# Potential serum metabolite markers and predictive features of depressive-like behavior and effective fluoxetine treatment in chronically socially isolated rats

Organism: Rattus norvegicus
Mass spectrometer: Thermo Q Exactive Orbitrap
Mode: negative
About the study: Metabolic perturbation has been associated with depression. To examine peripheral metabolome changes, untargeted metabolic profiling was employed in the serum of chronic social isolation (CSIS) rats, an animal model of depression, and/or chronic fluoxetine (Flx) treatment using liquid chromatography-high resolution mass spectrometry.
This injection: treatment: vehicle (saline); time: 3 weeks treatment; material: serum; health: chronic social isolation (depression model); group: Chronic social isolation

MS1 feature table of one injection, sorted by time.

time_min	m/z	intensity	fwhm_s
14.74	120.9025	6.2e4	142
14.74	160.8979	2.6e4	119
14.74	178.0448	7.4e3	89
14.74	178.8440	7.3e3	40
14.80	89.0363	2.4e4	23
14.86	89.0473	7.9e4	53
14.86	258.1457	7.1e4	20
14.86	129.0207	3.7e4	82
14.86	162.8949	2.4e4	148
14.86	112.0167	1.2e4	294
14.86	182.8974	9.5e3	112
14.86	306.9994	7.9e3	59
14.86	128.0729	7.6e3	50
14.86	127.0046	7.4e3	13
14.91	201.1364	2.7e5	13
14.91	91.0293	2.5e5	50
14.91	164.0727	1.9e4	162
14.91	315.0184	1.8e4	63
14.91	197.0229	1.8e4	86
14.91	77.0155	1.2e4	26
14.91	294.9532	1.1e4	59
14.91	269.1231	1.1e4	17
14.91	253.1195	1.0e4	20
14.91	170.8342	9.4e3	40
14.91	174.0569	8.3e3	60
14.91	163.0411	7.8e3	46
14.91	129.9609	7.5e3	46
14.91	160.9553	7.3e3	76
14.96	75.0089	3.7e5	33
15.02	112.9387	3.3e4	13
15.02	102.9898	2.4e4	53
15.02	180.9005	2.3e4	119
15.02	338.9793	1.3e4	63
15.02	89.0426	1.2e4	20
15.02	205.0028	9.4e3	69
15.02	166.8341	8.4e3	20
15.02	406.9671	8.4e3	46
15.02	302.9418	8.3e3	79
15.02	161.8767	7.8e3	20
15.08	146.9671	4.2e5	96
15.08	160.9771	1.6e5	63
15.08	89.0025	6.9e4	30
15.08	203.0055	6.5e4	59
15.08	226.9664	4.2e4	63
15.08	80.9752	2.1e4	383
15.08	112.9911	1.6e4	63
15.08	217.0302	1.5e4	99
15.08	175.9695	1.2e4	53
15.08	208.9615	9.5e3	59
15.08	209.0559	8.8e3	116
15.08	190.9504	8.0e3	36
15.13	195.0894	1.2e5	13
15.13	274.1407	5.0e4	16
15.13	270.9921	2.6e4	66
15.13	77.0156	1.2e4	33
15.13	94.9815	1.0e4	69
15.13	383.0060	9.9e3	50
15.13	215.0104	8.9e3	139
15.13	158.9978	8.6e3	33
15.13	228.9637	7.5e3	40
15.18	172.9950	2.2e4	59
15.18	123.0100	1.0e4	119
15.18	127.0044	8.2e3	26
15.24	129.0571	3.8e5	30
15.24	119.9483	5.5e4	96
15.24	217.1198	5.4e4	13
15.24	121.9454	2.5e4	93
15.24	272.9590	1.7e4	43
15.24	213.9112	1.3e4	106
15.24	334.8797	1.3e4	119
15.24	171.9873	1.2e4	99
15.24	129.9375	1.0e4	43
15.24	78.9191	8.9e3	129
15.24	158.0013	8.4e3	33
15.24	161.8436	7.0e3	20
15.29	130.9848	1.4e5	59
15.29	159.9803	1.3e5	66
15.29	89.0023	8.0e4	16
15.29	214.1315	6.4e4	13
15.29	221.0606	5.9e4	13
15.29	157.0002	4.0e4	69
15.29	315.1674	3.2e4	20
15.29	223.1093	2.4e4	16
15.29	211.9141	2.3e4	102
15.29	240.9469	9.4e3	33
15.29	164.0363	8.0e3	145
15.29	150.9479	7.9e3	46
15.35	174.0028	4.0e5	99
15.35	71.0139	1.3e5	20
15.35	283.1046	1.2e5	13
15.35	239.0168	8.4e4	13
15.35	247.0309	7.4e4	13
15.35	146.9842	5.1e4	106
15.35	194.1395	3.8e4	10
15.35	243.0237	3.4e4	13
15.35	148.9810	1.9e4	99
15.35	148.9507	1.5e4	59
15.35	108.0468	1.1e4	175
15.35	302.9295	8.6e3	73
15.35	176.0572	8.4e3	112
